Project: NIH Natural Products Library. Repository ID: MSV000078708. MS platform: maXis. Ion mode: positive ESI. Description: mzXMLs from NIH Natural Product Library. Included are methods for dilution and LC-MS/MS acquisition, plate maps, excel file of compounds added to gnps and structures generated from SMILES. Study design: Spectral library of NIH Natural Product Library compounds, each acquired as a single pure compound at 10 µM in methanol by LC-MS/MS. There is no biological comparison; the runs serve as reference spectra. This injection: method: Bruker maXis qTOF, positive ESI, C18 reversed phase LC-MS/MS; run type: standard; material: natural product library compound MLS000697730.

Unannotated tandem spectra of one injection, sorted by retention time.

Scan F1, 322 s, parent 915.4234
677.950 (12), 502.185 (11), 461.422 (7), 461.227 (7), 460.227 (8), 459.220 (39), 458.217 (100), 437.195 (10), 403.163 (28), 402.155 (43), 343.148 (10), 287.095 (8), 286.731 (6), 273.103 (8), 247.096 (25), 156.063 (19), 128.071 (8), 106.869 (7)

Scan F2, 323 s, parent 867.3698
688.114 (3), 602.137 (4), 532.170 (3), 458.218 (7), 455.342 (4), 455.167 (17), 454.255 (3), 454.171 (32), 453.170 (100), 438.206 (3), 418.730 (4), 402.149 (5), 344.157 (3), 318.104 (3), 261.229 (4), 211.842 (3), 209.877 (3), 127.901 (3)

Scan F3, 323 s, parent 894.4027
825.543 (11), 810.283 (12), 788.259 (13), 761.336 (10), 646.039 (9), 635.640 (14), 615.549 (9), 592.166 (11), 565.136 (12), 502.175 (16), 493.178 (11), 438.192 (18), 437.234 (27), 437.191 (100), 436.164 (10), 398.069 (14), 285.344 (9), 250.164 (9)

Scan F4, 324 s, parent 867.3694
609.529 (11), 551.097 (12), 502.176 (13), 455.170 (23), 454.208 (14), 454.170 (31), 453.168 (100), 452.983 (14), 430.880 (13), 395.956 (11), 289.150 (13), 287.187 (14), 287.089 (11), 226.092 (11), 174.939 (11), 140.959 (12), 119.084 (12), 96.014 (14)

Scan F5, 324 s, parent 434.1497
427.812 (59), 407.195 (83), 355.204 (58), 329.886 (47), 317.164 (71), 303.128 (41), 301.158 (54), 274.097 (58), 273.113 (59), 272.110 (59), 255.051 (90), 244.284 (71), 244.109 (68), 222.100 (100), 218.086 (86), 205.081 (66), 201.101 (80), 177.088 (80)

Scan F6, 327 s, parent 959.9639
711.226 (46), 699.728 (50), 680.757 (46), 629.193 (66), 525.210 (43), 523.638 (54), 522.190 (43), 521.154 (49), 508.110 (43), 485.093 (57), 476.131 (100), 466.658 (52), 461.183 (61), 460.178 (81), 460.143 (46), 386.476 (51), 273.087 (50), 220.158 (51)

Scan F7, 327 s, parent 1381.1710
1120.947 (9), 944.002 (9), 943.981 (10), 943.333 (9), 711.098 (12), 635.700 (11), 568.824 (9), 507.908 (10), 505.149 (9), 501.185 (10), 498.034 (10), 474.056 (9), 461.175 (36), 460.171 (100), 448.466 (10), 427.874 (9), 361.031 (10), 324.949 (14)

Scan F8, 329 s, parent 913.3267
766.154 (32), 692.753 (34), 691.775 (31), 535.113 (31), 522.158 (39), 478.132 (43), 477.157 (61), 476.283 (28), 476.144 (100), 475.135 (47), 465.656 (41), 457.195 (30), 438.181 (52), 416.018 (30), 404.833 (28), 402.102 (42), 302.368 (45), 182.146 (28)

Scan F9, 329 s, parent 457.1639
425.091 (57), 404.112 (53), 402.086 (55), 401.097 (83), 300.020 (63), 283.043 (62), 270.069 (57), 256.076 (55), 245.015 (54), 195.062 (52), 193.050 (53), 192.041 (50), 145.065 (65), 137.066 (60), 136.070 (57), 123.068 (56), 122.072 (63), 121.064 (100)

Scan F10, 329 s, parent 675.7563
624.228 (16), 568.146 (23), 494.144 (24), 477.136 (27), 476.148 (28), 461.171 (24), 460.171 (100), 441.105 (17), 439.180 (28), 438.186 (31), 438.139 (20), 436.177 (23), 429.137 (24), 426.074 (17), 410.112 (21), 401.099 (32), 397.156 (15), 121.064 (45)

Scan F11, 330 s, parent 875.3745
440.197 (7), 439.194 (31), 438.192 (100), 383.131 (8), 382.130 (28), 370.129 (3), 273.116 (2), 262.068 (3), 261.112 (6), 205.048 (4), 187.077 (3), 179.091 (3), 178.086 (12), 150.091 (2), 137.059 (9), 122.069 (2), 121.065 (21), 107.047 (4)

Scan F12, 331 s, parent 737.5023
737.502 (100), 652.256 (3), 534.750 (3), 522.149 (4), 495.767 (3), 489.762 (5), 446.307 (4), 420.063 (3), 339.206 (3), 337.006 (4), 326.813 (6), 308.039 (4), 302.039 (3), 299.175 (3), 297.250 (4), 297.141 (3), 230.117 (4), 156.947 (4)

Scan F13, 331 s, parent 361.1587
306.108 (21), 305.101 (67), 277.109 (34), 273.100 (100), 249.019 (14), 247.091 (15), 245.104 (22), 219.111 (16), 209.044 (30), 190.048 (14), 189.050 (33), 173.099 (18), 169.066 (14), 151.038 (36), 145.102 (25), 145.083 (17), 138.074 (17), 133.028 (16)

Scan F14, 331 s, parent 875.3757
673.821 (12), 657.758 (16), 530.881 (14), 461.162 (15), 460.192 (17), 439.199 (22), 438.192 (100), 437.193 (22), 435.275 (13), 382.135 (22), 354.701 (13), 353.817 (14), 292.884 (14), 252.844 (12), 193.007 (17), 178.091 (14), 150.091 (15), 121.064 (17)

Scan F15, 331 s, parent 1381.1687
1206.073 (7), 1053.627 (7), 1046.867 (10), 1000.164 (10), 944.987 (8), 870.933 (9), 825.446 (7), 745.194 (7), 692.130 (7), 615.134 (7), 613.797 (7), 479.192 (8), 462.244 (7), 461.169 (43), 460.173 (100), 434.229 (7), 289.932 (9), 129.070 (7)

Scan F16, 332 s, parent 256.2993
256.301 (100), 253.946 (31), 253.823 (15), 234.943 (26), 191.013 (36), 185.085 (48), 171.020 (23), 152.953 (39), 101.950 (38)

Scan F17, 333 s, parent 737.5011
737.503 (100), 735.738 (17), 638.021 (15), 632.323 (16), 572.299 (15), 553.763 (15), 541.908 (16), 516.684 (17), 493.890 (17), 493.218 (21), 469.905 (15), 436.223 (26), 366.840 (20), 360.030 (17), 332.883 (20), 310.998 (17), 129.102 (26), 105.062 (16)

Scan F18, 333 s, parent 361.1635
345.189 (34), 306.107 (32), 305.101 (100), 277.104 (54), 273.104 (82), 210.044 (70), 209.051 (60), 203.070 (39), 202.096 (36), 201.091 (60), 197.049 (31), 189.046 (34), 178.226 (51), 169.012 (40), 159.800 (43), 155.085 (32), 151.038 (33), 147.081 (32)

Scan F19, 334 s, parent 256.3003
256.303 (100), 206.085 (23), 191.173 (27), 181.092 (16), 174.891 (25), 152.041 (26), 135.936 (20), 128.052 (26)

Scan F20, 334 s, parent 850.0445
808.995 (43), 808.004 (100), 696.010 (23), 675.978 (25), 462.278 (24), 460.158 (21), 437.204 (24), 426.184 (30), 414.266 (23), 408.055 (25), 399.990 (21), 371.881 (24), 357.947 (23), 212.912 (22), 158.963 (28), 156.942 (23), 135.011 (21), 133.987 (28)

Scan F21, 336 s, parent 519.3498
519.350 (100), 457.259 (29), 434.445 (29), 415.798 (21), 407.934 (43), 395.480 (21), 394.812 (30), 390.906 (24), 344.848 (52), 327.130 (30), 300.078 (21), 275.077 (52), 260.998 (39), 258.096 (45), 240.145 (38), 216.136 (30), 191.082 (18), 120.088 (45)

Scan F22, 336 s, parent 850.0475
809.016 (73), 808.003 (100), 564.000 (42), 543.978 (37), 537.385 (40), 515.281 (43), 502.057 (28), 469.948 (38), 459.820 (30), 427.820 (38), 425.136 (30), 423.202 (32), 305.908 (32), 268.961 (31), 253.943 (32), 226.949 (28), 172.005 (30), 135.000 (35)

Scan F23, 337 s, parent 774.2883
617.783 (33), 544.236 (29), 533.724 (24), 501.763 (28), 489.807 (24), 468.766 (24), 414.744 (30), 392.092 (25), 375.166 (23), 343.121 (26), 339.114 (26), 338.099 (30), 337.107 (100), 324.859 (28), 293.931 (25), 226.955 (24), 203.922 (25), 115.077 (26)

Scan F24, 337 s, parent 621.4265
621.423 (100), 583.552 (29), 530.193 (24), 502.847 (26), 454.993 (28), 451.472 (24), 429.279 (21), 424.833 (38), 417.111 (19), 400.802 (21), 382.854 (19), 366.771 (20), 340.082 (19), 328.882 (26), 321.953 (24), 299.099 (19), 241.047 (35), 221.868 (19)

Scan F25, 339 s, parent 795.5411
795.543 (100), 793.533 (10), 792.552 (12), 649.728 (10), 621.896 (11), 575.676 (18), 569.047 (15), 550.864 (12), 431.852 (12), 409.838 (13), 397.844 (11), 376.150 (11), 353.122 (17), 337.408 (14), 332.110 (11), 318.854 (17), 267.101 (10), 178.889 (12)

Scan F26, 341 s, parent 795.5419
795.545 (100), 770.850 (6), 751.036 (5), 709.613 (5), 669.335 (6), 608.160 (6), 596.855 (6), 576.712 (6), 573.443 (8), 571.619 (6), 438.887 (7), 431.075 (6), 400.022 (6), 369.188 (6), 289.035 (10), 285.190 (6), 268.906 (6), 205.044 (7)

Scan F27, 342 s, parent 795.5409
795.544 (100), 793.045 (10), 680.560 (13), 663.277 (17), 646.101 (10), 536.192 (13), 481.946 (15), 460.120 (12), 439.951 (15), 435.097 (15), 421.120 (9), 414.834 (10), 405.106 (10), 395.806 (13), 344.007 (12), 289.167 (12), 273.179 (11), 143.120 (11)

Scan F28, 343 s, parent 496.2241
494.324 (39), 454.173 (100), 436.231 (44), 386.168 (46), 343.099 (57), 342.095 (46), 341.095 (69), 322.882 (44), 302.895 (37), 297.107 (52), 287.045 (47), 253.097 (45), 222.955 (39), 220.942 (46), 199.173 (51), 177.083 (55), 173.083 (47), 172.087 (48)

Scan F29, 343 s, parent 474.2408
459.262 (11), 369.154 (12), 340.017 (13), 335.011 (11), 287.173 (13), 274.105 (58), 273.103 (100), 245.097 (11), 207.164 (13), 204.027 (14), 200.058 (11), 173.848 (13), 170.079 (11), 167.061 (14), 164.106 (11), 163.169 (14), 140.943 (17), 134.998 (14)

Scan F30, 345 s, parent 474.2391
451.286 (7), 386.144 (8), 343.132 (8), 274.105 (33), 273.103 (100), 273.011 (8), 272.101 (13), 271.093 (15), 264.961 (7), 261.857 (6), 257.106 (8), 256.104 (7), 255.086 (8), 244.075 (8), 230.090 (6), 154.144 (7), 146.052 (8), 130.080 (10)

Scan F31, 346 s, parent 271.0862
271.087 (100), 265.837 (2), 258.099 (10), 244.119 (10), 243.966 (6), 243.099 (7), 242.084 (9), 241.068 (17), 220.063 (9), 216.081 (8), 215.076 (5), 163.105 (11), 156.977 (9), 153.808 (6), 129.079 (6), 109.099 (10)

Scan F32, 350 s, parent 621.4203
621.418 (100), 603.407 (19), 494.793 (21), 430.984 (18), 409.326 (23), 375.833 (19), 371.874 (32), 364.814 (21), 357.037 (20), 343.135 (19), 307.166 (18), 301.127 (18), 291.187 (27), 277.880 (30), 242.880 (19), 241.149 (21), 231.033 (22), 147.081 (28)

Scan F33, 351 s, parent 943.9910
943.983 (100), 782.158 (41), 710.350 (27), 694.966 (26), 650.118 (31), 620.273 (28), 606.692 (32), 585.140 (26), 562.202 (31), 558.264 (30), 537.810 (35), 518.798 (24), 501.799 (30), 492.771 (31), 452.890 (24), 366.318 (29), 354.173 (24), 305.912 (27)

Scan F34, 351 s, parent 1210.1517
1048.168 (19), 971.308 (20), 968.804 (23), 759.327 (22), 649.753 (18), 634.035 (18), 622.794 (24), 380.901 (19), 291.157 (17), 289.154 (100), 287.200 (19), 286.984 (23), 234.092 (17), 233.088 (21), 232.063 (32), 219.821 (24), 128.950 (19), 107.967 (22)

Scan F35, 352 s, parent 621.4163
621.423 (100), 619.404 (50), 619.342 (34), 558.725 (35), 469.737 (32), 441.852 (30), 438.849 (28), 422.870 (40), 418.816 (30), 415.981 (30), 385.307 (43), 354.937 (45), 351.142 (33), 333.024 (33), 321.881 (46), 321.824 (37), 313.936 (32), 200.760 (45)

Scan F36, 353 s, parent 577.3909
577.388 (100), 574.429 (41), 510.247 (53), 428.801 (40), 372.857 (35), 333.279 (37), 329.203 (48), 287.298 (37), 287.200 (51), 279.811 (43), 272.078 (30), 268.208 (35), 244.894 (35), 217.080 (41), 212.088 (48), 201.030 (37), 155.085 (34), 150.966 (44)

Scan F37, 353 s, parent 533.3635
533.361 (100), 531.312 (31), 477.185 (22), 472.242 (23), 441.263 (26), 423.754 (23), 387.863 (22), 367.255 (21), 314.836 (19), 299.926 (25), 253.737 (23), 247.799 (22), 241.130 (34), 227.129 (26), 218.896 (28), 154.998 (19), 143.854 (23), 138.955 (31)

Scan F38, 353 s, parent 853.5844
853.588 (100), 802.653 (22), 629.183 (20), 628.754 (20), 622.035 (24), 585.266 (22), 516.222 (20), 504.898 (20), 500.877 (21), 445.865 (21), 442.116 (20), 411.819 (24), 393.682 (24), 391.804 (21), 313.196 (21), 254.975 (20), 245.795 (39), 109.974 (22)

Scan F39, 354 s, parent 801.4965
801.497 (100), 729.607 (12), 637.930 (11), 586.812 (11), 527.073 (12), 518.150 (13), 512.016 (18), 505.354 (11), 464.257 (11), 449.086 (11), 349.105 (11), 287.136 (11), 279.215 (12), 279.079 (11), 265.967 (14), 257.139 (16), 246.107 (14), 155.067 (14)

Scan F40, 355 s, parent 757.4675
757.474 (100), 639.087 (8), 528.824 (7), 511.309 (7), 498.834 (6), 449.196 (10), 415.982 (7), 410.044 (7), 370.819 (7), 365.168 (7), 364.093 (7), 354.349 (7), 307.278 (7), 289.123 (8), 275.123 (6), 260.927 (8), 226.952 (6), 216.099 (8)

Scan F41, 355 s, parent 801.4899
801.490 (100), 798.210 (22), 797.535 (20), 720.315 (26), 665.124 (21), 654.795 (19), 615.702 (19), 508.307 (19), 400.858 (18), 377.220 (20), 306.964 (19), 303.237 (23), 294.884 (21), 289.136 (30), 288.923 (26), 248.887 (25), 158.960 (22), 124.079 (24)

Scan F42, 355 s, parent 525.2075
445.134 (22), 384.698 (22), 383.158 (36), 382.151 (82), 366.146 (22), 357.150 (24), 337.178 (22), 322.056 (24), 316.081 (24), 315.082 (78), 314.092 (41), 298.075 (32), 297.065 (51), 288.879 (23), 287.080 (100), 269.071 (79), 246.954 (26), 195.070 (26)

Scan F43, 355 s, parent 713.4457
713.445 (100), 687.561 (9), 663.851 (8), 655.366 (10), 644.184 (11), 600.083 (8), 555.324 (9), 546.760 (9), 464.270 (10), 447.881 (9), 375.189 (11), 372.165 (11), 338.942 (10), 206.042 (8), 201.237 (9), 186.097 (11), 139.066 (10), 127.039 (11)

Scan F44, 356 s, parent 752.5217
712.399 (88), 599.176 (77), 553.342 (81), 524.061 (85), 490.750 (79), 464.236 (90), 371.156 (79), 357.187 (92), 342.708 (96), 340.104 (88), 276.131 (79), 255.156 (81), 252.983 (85), 234.196 (92), 207.147 (85), 191.110 (92), 182.060 (90), 107.971 (100)

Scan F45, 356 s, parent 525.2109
383.154 (20), 382.156 (59), 341.232 (9), 335.116 (10), 316.076 (16), 315.072 (33), 314.090 (11), 298.079 (9), 297.073 (51), 296.798 (9), 288.084 (12), 287.082 (100), 286.250 (8), 271.083 (17), 270.076 (27), 269.072 (41), 232.153 (9), 172.970 (9)

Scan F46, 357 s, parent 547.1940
451.137 (41), 450.145 (100), 432.137 (51), 404.140 (39), 394.144 (39), 386.958 (43), 376.007 (39), 371.866 (40), 299.936 (55), 297.065 (43), 288.084 (48), 287.079 (40), 283.217 (44), 181.065 (39), 157.061 (39), 129.987 (48), 115.962 (45), 105.068 (41)

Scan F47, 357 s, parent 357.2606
357.260 (100), 355.162 (32), 314.045 (28), 299.144 (37), 156.894 (37), 114.079 (60), 103.050 (44)

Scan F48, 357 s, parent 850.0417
834.942 (30), 810.001 (29), 807.987 (100), 676.070 (35), 675.998 (32), 609.554 (35), 601.063 (35), 564.952 (37), 523.961 (32), 503.941 (29), 489.855 (32), 420.989 (30), 371.191 (36), 367.019 (37), 346.273 (33), 331.997 (37), 318.892 (33), 175.988 (31)

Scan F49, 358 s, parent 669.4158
669.417 (100), 666.320 (8), 593.286 (8), 568.207 (9), 548.959 (9), 391.166 (9), 349.283 (8), 332.915 (10), 332.197 (10), 331.153 (9), 306.034 (12), 283.260 (9), 256.006 (8), 220.932 (10), 200.103 (9), 171.056 (9), 156.070 (10), 155.066 (9)

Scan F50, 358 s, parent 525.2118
437.229 (32), 431.347 (32), 388.066 (30), 383.159 (47), 382.153 (50), 364.161 (40), 315.164 (30), 315.078 (57), 297.063 (31), 289.083 (32), 287.076 (71), 271.087 (28), 270.080 (31), 269.074 (100), 225.111 (33), 161.063 (28), 140.147 (36), 107.969 (33)

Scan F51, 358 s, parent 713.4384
713.445 (100), 584.495 (21), 569.175 (22), 535.836 (22), 495.763 (23), 440.836 (30), 382.936 (25), 366.954 (21), 351.757 (28), 305.152 (32), 271.097 (29), 263.182 (21), 232.894 (26), 226.946 (24), 213.104 (26), 200.957 (28), 163.120 (21), 135.002 (26)

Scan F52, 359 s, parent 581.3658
581.368 (100), 511.570 (5), 470.227 (6), 322.764 (5), 230.803 (7), 214.118 (5), 209.260 (6), 183.104 (5), 172.079 (5), 171.062 (13), 155.068 (9), 153.101 (5), 142.062 (5), 141.049 (5), 140.815 (5), 130.028 (5), 112.987 (5), 111.043 (7)

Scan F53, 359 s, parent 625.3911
625.390 (100), 623.415 (14), 407.010 (10), 366.790 (9), 302.275 (9), 287.916 (9), 287.157 (9), 280.987 (10), 269.075 (11), 244.894 (9), 237.003 (11), 227.132 (10), 217.112 (10), 214.114 (11), 183.103 (13), 171.119 (13), 171.064 (13), 132.906 (9)

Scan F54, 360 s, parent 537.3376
537.339 (100), 528.778 (13), 425.232 (11), 402.226 (11), 387.244 (14), 370.807 (11), 344.848 (11), 326.198 (11), 309.904 (11), 276.038 (13), 248.799 (14), 225.180 (12), 219.167 (15), 215.093 (11), 184.101 (11), 171.056 (22), 170.092 (14), 127.038 (22)

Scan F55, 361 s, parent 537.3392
537.342 (100), 535.334 (7), 468.159 (7), 456.247 (7), 448.500 (8), 425.214 (13), 354.207 (8), 292.139 (7), 271.143 (7), 242.179 (8), 215.089 (8), 199.092 (15), 186.086 (14), 184.112 (7), 173.848 (8), 157.081 (10), 154.008 (7), 123.935 (8)

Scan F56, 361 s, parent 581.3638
581.366 (100), 579.324 (13), 577.276 (16), 543.173 (18), 519.524 (12), 510.285 (16), 488.135 (13), 453.399 (14), 440.870 (13), 437.129 (15), 389.153 (13), 373.134 (16), 361.136 (15), 359.165 (16), 312.231 (16), 303.841 (15), 267.097 (13), 232.087 (14)

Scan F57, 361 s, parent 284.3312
284.329 (100), 284.166 (59)

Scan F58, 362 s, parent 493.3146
493.312 (100), 491.054 (18), 475.249 (14), 465.768 (18), 438.183 (26), 424.148 (14), 421.198 (16), 357.148 (20), 322.081 (14), 297.076 (19), 259.122 (21), 231.045 (14), 217.010 (15), 212.129 (14), 164.984 (15), 142.052 (16), 98.970 (17), 96.923 (16)

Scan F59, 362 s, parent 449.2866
449.289 (100), 437.171 (11), 427.170 (13), 405.194 (12), 405.165 (11), 383.103 (11), 382.239 (12), 276.124 (12), 273.024 (12), 251.068 (11), 219.087 (15), 207.061 (11), 205.046 (13), 204.989 (11), 156.078 (12), 124.934 (13), 102.073 (12), 94.966 (15)

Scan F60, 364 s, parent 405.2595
387.255 (38), 387.169 (57), 355.200 (55), 329.207 (60), 319.999 (84), 283.261 (95), 257.109 (53), 241.118 (19), 188.244 (9), 187.073 (67), 112.048 (100), 103.050 (83), 99.871 (21)

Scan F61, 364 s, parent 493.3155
493.321 (100), 421.398 (37), 419.161 (42), 413.351 (34), 387.154 (33), 382.196 (35), 382.138 (33), 381.146 (37), 368.145 (33), 363.379 (35), 337.171 (34), 295.188 (34), 270.986 (37), 239.926 (34), 236.985 (41), 219.072 (39), 195.111 (45), 189.022 (35)

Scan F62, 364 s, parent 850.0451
848.333 (40), 807.997 (100), 786.322 (39), 719.327 (39), 657.956 (39), 566.718 (51), 510.086 (39), 507.200 (39), 452.941 (37), 425.112 (43), 386.293 (50), 371.169 (46), 367.015 (39), 365.145 (55), 358.196 (47), 288.000 (61), 175.071 (36), 158.956 (42)

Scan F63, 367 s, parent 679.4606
679.458 (100), 677.479 (15), 677.402 (17), 662.862 (16), 637.121 (24), 613.349 (18), 552.369 (19), 533.057 (16), 484.750 (18), 474.269 (21), 371.165 (30), 364.955 (17), 355.151 (17), 327.091 (17), 196.075 (15), 147.013 (17), 142.958 (15), 117.088 (21)

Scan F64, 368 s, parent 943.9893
838.956 (33), 771.287 (33), 705.315 (32), 622.015 (30), 617.110 (34), 584.260 (29), 535.054 (35), 488.764 (32), 472.108 (32), 372.192 (38), 371.159 (100), 337.277 (39), 337.065 (35), 322.156 (44), 309.183 (31), 299.062 (32), 226.943 (30), 135.000 (38)

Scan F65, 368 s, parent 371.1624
371.164 (51), 368.416 (26), 324.322 (35), 299.072 (35), 277.160 (29), 268.253 (27), 265.937 (30), 244.010 (30), 243.001 (33), 233.992 (39), 199.035 (26), 185.031 (33), 182.856 (27), 143.160 (26), 142.162 (100), 133.099 (25), 120.086 (30), 100.112 (26)

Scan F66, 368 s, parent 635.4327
635.435 (100), 633.905 (15), 631.707 (18), 565.232 (14), 540.315 (14), 501.104 (19), 421.513 (16), 419.166 (17), 377.243 (17), 371.156 (18), 303.966 (15), 294.170 (17), 240.892 (15), 227.201 (14), 220.938 (16), 201.079 (17), 178.780 (21), 117.990 (21)

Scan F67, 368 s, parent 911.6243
911.635 (100), 868.263 (30), 825.361 (46), 821.101 (35), 752.013 (32), 741.028 (30), 706.155 (31), 610.749 (32), 557.916 (30), 486.931 (33), 461.213 (42), 440.820 (33), 421.235 (32), 407.352 (32), 380.808 (41), 344.974 (38), 304.973 (33), 225.106 (42)

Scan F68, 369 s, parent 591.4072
591.409 (100), 589.467 (24), 588.646 (20), 525.703 (16), 449.074 (19), 423.292 (24), 372.173 (18), 365.127 (21), 355.744 (33), 354.878 (20), 345.803 (16), 317.203 (28), 308.955 (18), 296.082 (16), 245.904 (20), 243.103 (27), 228.989 (20), 107.977 (25)

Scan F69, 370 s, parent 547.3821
547.382 (100), 545.365 (11), 536.929 (13), 523.101 (10), 424.841 (10), 371.158 (14), 357.135 (10), 334.872 (10), 276.164 (12), 275.070 (14), 266.071 (11), 229.924 (14), 211.127 (10), 189.044 (13), 167.945 (12), 146.023 (14), 125.995 (12), 95.009 (10)

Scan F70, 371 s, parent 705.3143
662.386 (32), 609.245 (33), 566.131 (32), 539.261 (40), 475.896 (41), 459.812 (43), 457.285 (40), 452.175 (37), 373.172 (37), 371.166 (100), 365.139 (42), 357.135 (46), 353.926 (45), 292.919 (33), 243.926 (35), 232.894 (44), 229.104 (42), 198.900 (39)

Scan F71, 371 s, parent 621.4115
621.420 (100), 619.876 (26), 619.402 (51), 617.516 (22), 517.105 (28), 451.135 (25), 408.128 (22), 374.261 (29), 365.154 (40), 363.209 (28), 357.157 (27), 351.877 (29), 341.104 (30), 307.893 (22), 307.209 (27), 287.153 (22), 267.130 (33), 191.049 (36)

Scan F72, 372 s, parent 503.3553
503.356 (100), 488.104 (19), 453.704 (16), 441.171 (16), 440.156 (17), 422.150 (16), 405.170 (19), 404.713 (19), 395.841 (19), 383.930 (23), 371.172 (15), 347.214 (16), 335.328 (24), 330.064 (16), 328.994 (18), 287.967 (17), 286.964 (19), 189.052 (15)

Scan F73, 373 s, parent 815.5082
815.501 (100), 764.008 (43), 714.090 (24), 614.991 (27), 589.158 (25), 583.303 (31), 522.787 (28), 504.210 (24), 489.252 (35), 455.962 (46), 424.866 (31), 419.741 (24), 411.270 (26), 401.034 (28), 381.115 (26), 372.167 (28), 301.099 (26), 295.100 (43)

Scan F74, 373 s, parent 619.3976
617.407 (64), 617.041 (30), 560.006 (34), 499.413 (61), 491.796 (74), 484.137 (72), 444.761 (67), 423.136 (30), 419.223 (46), 371.183 (67), 368.943 (49), 365.092 (54), 353.207 (100), 266.707 (43), 263.121 (48), 219.138 (46), 192.930 (44), 107.965 (51)
